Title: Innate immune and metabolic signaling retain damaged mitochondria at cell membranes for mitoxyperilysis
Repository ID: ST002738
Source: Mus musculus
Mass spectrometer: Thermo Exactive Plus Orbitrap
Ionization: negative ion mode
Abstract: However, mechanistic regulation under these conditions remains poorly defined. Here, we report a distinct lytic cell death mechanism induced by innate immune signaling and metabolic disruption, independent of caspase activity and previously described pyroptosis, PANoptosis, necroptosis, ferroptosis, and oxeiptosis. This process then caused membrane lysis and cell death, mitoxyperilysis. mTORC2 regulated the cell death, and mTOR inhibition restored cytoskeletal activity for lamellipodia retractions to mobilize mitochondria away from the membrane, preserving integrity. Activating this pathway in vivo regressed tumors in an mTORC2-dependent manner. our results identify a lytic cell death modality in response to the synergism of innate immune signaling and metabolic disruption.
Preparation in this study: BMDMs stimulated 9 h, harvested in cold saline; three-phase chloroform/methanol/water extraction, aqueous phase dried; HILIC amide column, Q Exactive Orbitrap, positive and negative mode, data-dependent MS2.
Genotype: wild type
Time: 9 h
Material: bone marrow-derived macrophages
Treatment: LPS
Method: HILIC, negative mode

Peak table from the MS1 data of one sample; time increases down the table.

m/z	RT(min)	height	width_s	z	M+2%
161.0569	18.39	5.6e5	9	-	-
225.0994	18.39	5.2e5	7	-	-
570.0212	18.39	4.6e5	16	-	-
303.0698	18.39	4.0e5	21	-	-
652.0254	18.39	3.9e5	16	-	-
339.0397	18.39	3.8e5	11	-	-
734.0288	18.39	3.5e5	11	-	-
483.1328	18.39	3.4e5	14	-	-
466.0359	18.39	3.3e5	18	-	-
548.0381	18.39	2.8e5	16	-	-
839.0511	18.39	2.1e5	30	-	-
215.0329	18.39	1.8e5	9	-	-
307.1023	18.39	1.6e5	9	-	-
281.9819	18.39	1.5e5	30	-	-
141.0519	18.39	1.4e5	14	-	-
898.0365	18.39	1.4e5	11	-	-
620.0248	18.39	1.3e5	14	-	-
206.9676	18.39	1.3e5	16	-	-
140.9829	18.39	1.3e5	79	-	-
201.0203	18.39	7.6e4	18	-	-
825.9821	18.39	6.5e4	35	-	-
500.0015	18.43	7.8e5	9	-	-
314.0135	18.43	7.5e5	9	-	-
582.0051	18.43	6.2e5	9	-	-
210.0286	18.43	5.8e5	9	-	-
396.0168	18.43	5.0e5	9	-	-
664.0089	18.43	4.2e5	7	-	-
746.0132	18.43	3.4e5	14	-	-
127.9965	18.43	2.8e5	100	-	-
144.0246	18.43	2.0e5	21	-	-
281.0878	18.43	1.9e5	16	-	-
323.0474	18.43	1.8e5	16	-	-
488.0175	18.43	1.7e5	14	-	-
828.0154	18.43	1.7e5	16	-	-
538.0198	18.43	1.7e5	21	-	-
140.9884	18.43	1.1e5	16	-	-
140.9875	18.43	8.3e4	16	-	-
225.0269	18.43	6.8e4	33	-	-
644.0399	18.43	6.2e4	23	-	-
341.1090	18.47	6.7e5	23	1	-
272.0210	18.47	6.7e5	9	-	-
354.0240	18.47	5.8e5	9	-	-
376.0061	18.47	5.3e5	9	-	-
554.0407	18.47	4.7e5	55	-	-
354.0610	18.47	4.3e5	9	-	-
129.0194	18.47	3.5e5	12	-	-
221.0666	18.47	3.2e5	19	-	-
458.0089	18.47	3.2e5	9	-	-
855.0047	18.47	3.1e5	70	-	-
622.0168	18.47	2.8e5	9	-	-
423.1121	18.47	2.1e5	21	-	-
692.0004	18.47	2.0e5	28	-	-
343.1247	18.47	1.9e5	9	-	-
185.1118	18.47	1.7e5	131	-	-
184.9856	18.47	1.4e5	21	-	-
272.1726	18.47	1.3e5	14	-	-
530.0060	18.47	1.2e5	30	-	-
432.0430	18.47	1.1e5	19	-	-
505.1151	18.47	5.3e4	9	-	-
386.8258	18.47	5.2e4	26	-	-
66.9162	18.47	5.0e4	45	-	-
62.1868	18.47	4.7e4	23	-	-
91.6330	18.51	5.7e5	26	-	-
692.9760	18.51	5.6e5	54	-	-
881.0536	18.51	5.0e5	33	-	-
341.0254	18.51	4.2e5	19	-	-
445.0106	18.51	3.8e5	19	-	-
715.9616	18.51	3.2e5	19	-	-
527.0128	18.51	3.1e5	19	-	-
260.0886	18.51	2.5e5	7	-	-
798.0059	18.51	1.6e5	12	-	-
612.9760	18.51	5.7e4	14	-	-
67.6220	18.51	4.3e4	30	-	-
632.0424	18.55	2.4e5	9	-	-
289.0327	18.55	2.4e5	24	-	-
255.2329	18.55	1.8e5	35	-	-
785.0190	18.55	1.8e5	12	-	-
505.7682	18.55	6.0e4	39	-	-
203.0673	18.59	3.4e5	7	-	-
867.0241	18.59	2.1e5	12	-	-
447.9853	18.59	5.5e4	35	-	-
304.8827	18.59	5.5e4	33	-	-
141.0351	18.63	3.7e5	28	-	-
611.9755	18.63	2.4e5	30	-	-
141.0412	18.63	1.1e5	86	-	-
340.9160	18.63	1.1e5	16	-	-
305.0801	18.63	1.0e5	33	-	-
467.0349	18.67	9.4e5	9	-	-
549.0372	18.67	8.7e5	9	-	-
631.0427	18.67	5.6e5	9	-	-
275.0882	18.67	4.2e5	9	-	-
838.5499	18.67	4.2e5	14	-	-
713.0469	18.67	3.5e5	9	-	-
82.0031	18.67	2.8e5	19	-	-
865.0330	18.67	1.7e5	14	-	-
342.2004	18.67	1.6e5	39	-	-
693.9795	18.67	1.5e5	19	-	-
424.9770	18.67	1.4e5	26	-	-
855.0284	18.67	1.3e5	16	-	-
374.0058	18.67	1.2e5	61	-	-
581.0432	18.67	6.4e4	19	-	-
365.9825	18.67	6.0e4	26	-	-
586.9994	18.67	5.1e4	24	-	-
141.2375	18.67	5.0e4	57	-	-
338.0663	18.70	5.6e5	9	-	-
244.1665	18.70	4.1e5	14	-	-
140.9997	18.70	3.6e5	16	-	-
408.1727	18.70	2.4e5	14	-	-
783.0294	18.70	2.2e5	35	-	-
382.0305	18.70	2.2e5	9	-	-
826.0198	18.70	2.1e5	35	2	-
61.9878	18.70	2.0e5	21	-	-
141.0505	18.70	1.8e5	26	-	-
628.0410	18.70	1.5e5	9	-	-
360.0485	18.70	1.4e5	9	-	-
774.0037	18.70	1.3e5	21	-	-
326.1698	18.74	4.8e5	12	-	-
243.0620	18.74	1.9e5	9	-	-
800.0525	18.74	1.6e5	64	-	-
480.9843	18.74	5.0e4	21	-	-
261.9788	18.74	4.5e4	55	-	-
233.9787	18.74	4.2e4	71	-	-
261.0726	18.78	9.2e5	9	-	-
283.0546	18.78	4.3e5	9	-	-
609.9960	18.78	1.8e5	52	-	-
838.5081	18.78	1.7e5	26	-	-
264.1087	18.78	1.5e5	9	-	-
292.0106	18.78	1.4e5	56	-	-
319.0388	18.78	1.2e5	21	-	-
366.9650	18.78	1.2e5	43	-	-
504.9956	18.78	1.1e5	40	-	-
180.9568	18.78	6.5e4	64	-	-
434.0093	18.78	5.1e4	19	-	-
233.0043	18.78	4.9e4	24	-	-
529.9872	18.78	4.5e4	21	-	-
773.0011	18.82	4.5e5	54	-	-
140.9987	18.82	3.1e5	9	-	-
124.0016	18.82	1.9e5	42	-	-
837.9645	18.82	1.0e5	16	-	-
485.0686	18.82	4.5e4	14	-	-
247.0570	18.86	7.3e5	12	-	-
269.0389	18.86	5.2e5	12	-	-
229.0464	18.86	4.5e5	12	-	-
141.0341	18.86	4.0e5	24	-	-
527.0130	18.86	3.9e5	14	-	-
478.9840	18.86	3.7e5	73	-	-
141.0609	18.86	3.0e5	35	-	-
455.0270	18.86	2.5e5	9	-	-
537.0293	18.86	2.4e5	9	-	-
751.1661	18.86	1.5e5	19	-	-
833.1680	18.86	1.4e5	9	-	-
702.0281	18.86	1.3e5	19	-	-
516.0121	18.86	5.2e4	45	-	-
341.1468	18.90	9.3e5	14	1	-
423.1497	18.90	5.4e5	14	-	-
341.0257	18.90	4.7e5	14	-	-
291.0207	18.90	4.2e5	9	-	-
373.0242	18.90	3.7e5	9	-	-
445.0106	18.90	3.4e5	12	-	-
140.9729	18.90	2.9e5	58	-	-
609.0166	18.90	2.6e5	12	-	-
281.0042	18.90	2.3e5	12	-	-
160.9622	18.90	2.2e5	24	-	-
669.1597	18.90	2.0e5	9	-	-
396.9815	18.90	1.9e5	71	-	-
363.0070	18.90	1.8e5	14	-	-
189.0517	18.90	1.8e5	7	-	-
423.0283	18.90	1.4e5	17	-	-
673.9986	18.90	1.1e5	42	-	-
417.0365	18.90	1.0e5	45	-	-
220.9833	18.90	6.2e4	14	-	-
226.0275	18.90	5.7e4	19	-	-
292.0025	18.90	4.6e4	26	-	-
119.0349	18.90	4.3e4	57	-	-
446.0631	18.90	4.1e4	17	-	-
505.1523	18.94	2.8e5	17	-	-
587.1557	18.94	2.3e5	14	-	-
324.9684	18.94	1.4e5	14	-	-
867.5248	18.94	1.3e5	21	-	-
588.9050	18.94	1.2e5	7	-	-
140.9784	18.94	4.2e4	36	-	-
91.6326	18.98	3.6e5	28	-	-
427.0187	18.98	1.7e5	17	-	-
97.0269	18.98	1.4e5	26	-	-
170.0435	18.98	8.4e4	14	-	-
773.0253	18.98	8.3e4	14	-	-
310.9918	19.02	1.1e6	9	-	-
402.9946	19.02	8.6e5	12	-	-
644.9743	19.02	4.0e5	9	-	-
351.9934	19.02	3.9e5	7	-	-
82.0031	19.02	3.1e5	33	-	-
622.9918	19.02	2.9e5	7	-	-
113.0245	19.02	2.5e5	9	-	-
726.9789	19.02	2.4e5	9	-	-
311.4932	19.02	1.7e5	9	-	-
200.9726	19.02	1.7e5	31	-	-
403.1332	19.02	1.4e5	10	-	-
85.0293	19.02	1.3e5	9	-	-
647.0163	19.02	1.1e5	26	-	-
484.0484	19.02	1.0e5	21	-	-
642.9920	19.02	8.9e4	7	-	-
364.0603	19.02	5.5e4	29	-	-
209.9997	19.02	4.5e4	21	-	-
117.9759	19.02	4.1e4	43	-	-
319.0135	19.06	3.6e5	9	-	-
217.5479	19.06	2.7e5	12	-	-
230.5298	19.06	2.5e5	10	-	-
480.0666	19.06	2.4e5	9	-	-
236.0774	19.06	2.1e5	12	-	-
458.0849	19.06	1.9e5	10	-	-
321.1305	19.06	1.8e5	12	-	-
785.0195	19.06	1.5e5	12	-	-
318.0806	19.06	1.5e5	10	-	-
401.0055	19.06	1.4e5	17	-	-
857.0027	19.06	1.4e5	14	-	-
739.0017	19.06	1.4e5	33	-	-
502.0484	19.06	1.4e5	10	-	-
560.9880	19.06	1.2e5	43	-	-
330.9381	19.06	1.2e5	31	-	-
131.0350	19.06	1.1e5	10	-	-
411.0995	19.06	1.1e5	9	-	-
584.0523	19.06	1.0e5	10	-	-
201.0256	19.06	1.0e5	26	-	-
612.0118	19.06	4.9e4	40	-	-
681.9975	19.10	4.1e5	9	-	-
471.1207	19.10	3.0e5	14	1	-
553.1231	19.10	2.9e5	12	-	-
635.1283	19.10	2.1e5	12	-	-
140.9996	19.10	2.0e5	36	-	-
357.1417	19.10	1.9e5	9	-	-
329.0967	19.10	1.6e5	12	-	-
574.9938	19.10	1.4e5	45	-	-
250.0460	19.10	1.2e5	14	-	-
140.0089	19.10	9.8e4	40	-	-
146.0248	19.10	9.7e4	43	-	-
283.2641	19.10	8.9e4	50	-	-
400.0836	19.10	4.7e4	14	-	-
439.1451	19.10	4.3e4	9	-	-
341.1091	19.14	2.3e5	12	-	-
328.9423	19.14	2.1e5	36	-	-
168.0432	19.14	1.9e5	33	-	-
274.1520	19.14	1.6e5	17	-	-
410.9456	19.14	1.5e5	40	-	-
246.9392	19.14	1.2e5	33	-	-
356.1552	19.14	1.1e5	12	-	-
354.0315	19.14	1.1e5	14	-	-
244.1664	19.14	1.0e5	10	-	-
140.9828	19.14	9.6e4	29	-	-
395.9848	19.14	9.6e4	21	-	-
221.0666	19.14	9.1e4	17	-	-
483.2618	19.14	9.1e4	21	-	-
141.0525	19.14	9.0e4	26	-	-
201.0201	19.14	8.8e4	28	-	-
366.1285	19.14	4.8e4	28	-	-
140.9731	19.18	2.3e5	40	-	-
279.4501	19.18	2.1e5	21	-	-
422.0186	19.18	1.8e5	14	-	-
284.1252	19.18	1.5e5	38	-	-
821.0054	19.18	1.3e5	12	-	-
410.9873	19.18	1.1e5	17	-	-
527.9695	19.18	1.1e5	14	-	-
318.0336	19.18	9.3e4	41	-	-
141.0514	19.18	9.2e4	21	-	-
529.9871	19.18	8.0e4	9	-	-
233.0043	19.18	7.9e4	14	-	-
132.8679	19.18	4.1e4	14	-	-
141.0630	19.22	1.8e5	14	-	-
741.0730	19.22	1.7e5	9	3	-
340.0156	19.22	1.4e5	38	-	-
656.9977	19.22	1.4e5	47	-	-
492.9900	19.22	1.3e5	31	-	-
477.9875	19.22	9.9e4	48	-	-
504.0212	19.22	9.8e4	12	-	-
280.4505	19.22	9.5e4	17	-	-
225.0992	19.26	7.2e5	12	-	-
140.9982	19.26	2.6e5	12	-	-
307.1023	19.26	2.2e5	10	-	-
736.0172	19.26	2.2e5	26	-	-
314.9786	19.26	2.1e5	55	-	-
580.1658	19.26	7.7e4	12	-	-
412.9411	19.26	4.4e4	21	-	-
604.2097	19.30	9.3e5	17	1	-
544.1873	19.30	5.1e5	12	-	-
525.1431	19.30	4.0e5	12	-	-
425.1300	19.30	3.9e5	19	1	-
686.2153	19.30	3.7e5	10	-	-
383.1196	19.30	3.6e5	12	1	-
547.1247	19.30	2.3e5	10	-	-
141.0610	19.30	2.1e5	29	-	-
465.1225	19.30	1.8e5	14	-	-
253.5052	19.30	1.8e5	7	-	-
607.1470	19.30	1.8e5	14	-	-
768.2187	19.30	1.6e5	12	-	-
818.0215	19.30	1.2e5	22	-	-
509.0211	19.30	1.2e5	52	-	-
141.0419	19.30	1.0e5	71	-	-
226.0294	19.30	9.3e4	14	-	-
347.0398	19.30	7.9e4	122	-	-
318.0185	19.30	6.9e4	17	-	-
490.0057	19.34	4.4e5	36	-	-
154.0275	19.34	2.5e5	41	-	-
236.0304	19.34	2.0e5	43	-	-
234.9757	19.34	1.6e5	31	-	-
202.9497	19.34	8.5e4	31	-	-
149.9446	19.34	8.2e4	19	-	-
567.9848	19.34	8.1e4	22	-	-
377.0079	19.34	7.7e4	38	-	-
362.1067	19.34	6.2e4	10	-	-
289.1151	19.38	7.9e5	10	-	-
311.0971	19.38	4.5e5	10	-	-
333.0793	19.38	3.5e5	7	-	-
328.1489	19.38	2.3e5	12	-	-
287.1470	19.38	2.0e5	10	-	-
485.9805	19.38	1.6e5	24	-	-
263.0122	19.38	1.4e5	77	-	-
233.1546	19.38	1.3e5	112	-	-
410.1518	19.38	1.2e5	10	-	-
385.9376	19.38	6.2e4	24	-	-
588.9049	19.38	6.2e4	24	-	-
468.9454	19.38	5.9e4	14	-	-
91.6331	19.42	2.6e5	38	-	-
654.0138	19.42	2.4e5	33	-	-
246.1457	19.42	2.3e5	14	-	-
570.1863	19.42	1.8e5	10	-	-
397.9764	19.42	1.0e5	12	-	-
492.9483	19.42	1.0e5	21	-	-
574.1584	19.42	6.3e4	10	-	-
325.9999	19.46	1.1e6	41	1	-
408.0030	19.46	7.1e5	41	1	-
572.0096	19.46	3.7e5	22	-	-
243.9966	19.46	2.3e5	41	-	-
304.0179	19.50	6.4e5	45	-	-
141.0004	19.50	1.7e5	29	-	-
140.9698	19.50	8.6e4	17	-	-
292.0106	19.50	7.5e4	10	-	-
491.0090	19.50	5.3e4	14	-	-
295.0046	19.54	1.4e5	57	-	-
267.9363	19.54	7.3e4	12	-	-
485.0685	19.54	6.8e4	36	-	-
422.0534	19.54	5.6e4	26	-	-
276.5579	19.58	2.5e5	10	-	-
144.0246	19.58	8.0e4	21	-	-
398.9898	19.58	6.9e4	12	-	-
197.9705	19.58	6.7e4	19	-	-
213.0016	19.58	6.6e4	69	-	-
345.0171	19.62	1.2e6	12	-	-
306.0763	19.62	1.1e6	14	1	-
328.0485	19.62	1.0e6	10	-	-
841.1015	19.62	1.0e6	10	1	-
304.0609	19.62	8.8e5	10	-	-
272.0886	19.62	6.9e5	10	-	-
260.1362	19.62	6.9e5	12	-	-
368.5540	19.62	6.7e5	10	-	-
306.5681	19.62	6.4e5	10	-	-
328.0584	19.62	5.6e5	12	-	-
355.0105	19.62	5.6e5	12	2	-
344.5213	19.62	4.8e5	12	-	-
338.0487	19.62	4.1e5	10	-	-
266.0879	19.62	3.7e5	14	1	-
350.0402	19.62	3.6e5	12	-	-
128.0354	19.62	3.3e5	14	-	-
317.5589	19.62	3.0e5	10	-	-
398.0215	19.62	2.9e5	10	-	-
369.0496	19.62	2.8e5	10	-	-
439.0225	19.62	2.7e5	12	-	-
361.9964	19.62	2.5e5	12	-	-
346.0152	19.62	2.0e5	12	-	-
334.1255	19.62	1.6e5	12	-	-
661.0884	19.62	1.5e5	10	-	-
348.0913	19.62	1.3e5	14	-	-
396.0121	19.62	1.1e5	10	-	-
285.1315	19.62	1.1e5	10	-	-
733.0131	19.62	1.1e5	12	-	-
259.1411	19.62	1.1e5	10	-	-
424.1426	19.62	7.9e4	10	-	-
192.0233	19.62	5.8e4	26	-	-
341.9737	19.62	5.5e4	14	-	-
333.5304	19.65	9.5e5	12	-	-
689.0490	19.65	7.3e5	14	1	47
667.0656	19.65	5.0e5	12	1	47
338.9888	19.65	4.9e5	24	1	-
335.0245	19.65	3.3e5	12	-	-
442.0169	19.65	2.9e5	62	-	-
356.0080	19.65	2.3e5	12	-	-
345.5189	19.65	2.3e5	12	-	-
711.0306	19.65	2.2e5	12	-	-
771.0535	19.65	2.1e5	10	-	-
342.1395	19.65	1.9e5	14	-	-
620.6971	19.65	1.5e5	12	-	-
853.0575	19.65	9.8e4	14	-	-
363.9916	19.65	9.7e4	10	-	-
713.0257	19.65	9.3e4	17	-	-
326.9421	19.65	8.7e4	43	-	-
773.0483	19.65	7.3e4	17	-	-
320.9133	19.65	5.4e4	19	-	-
427.0256	19.65	4.5e4	21	-	-
360.9707	19.69	3.4e5	31	-	-
485.6674	19.69	3.2e5	12	-	-
463.9988	19.69	1.4e5	55	-	-
531.2276	19.69	1.1e5	9	-	-
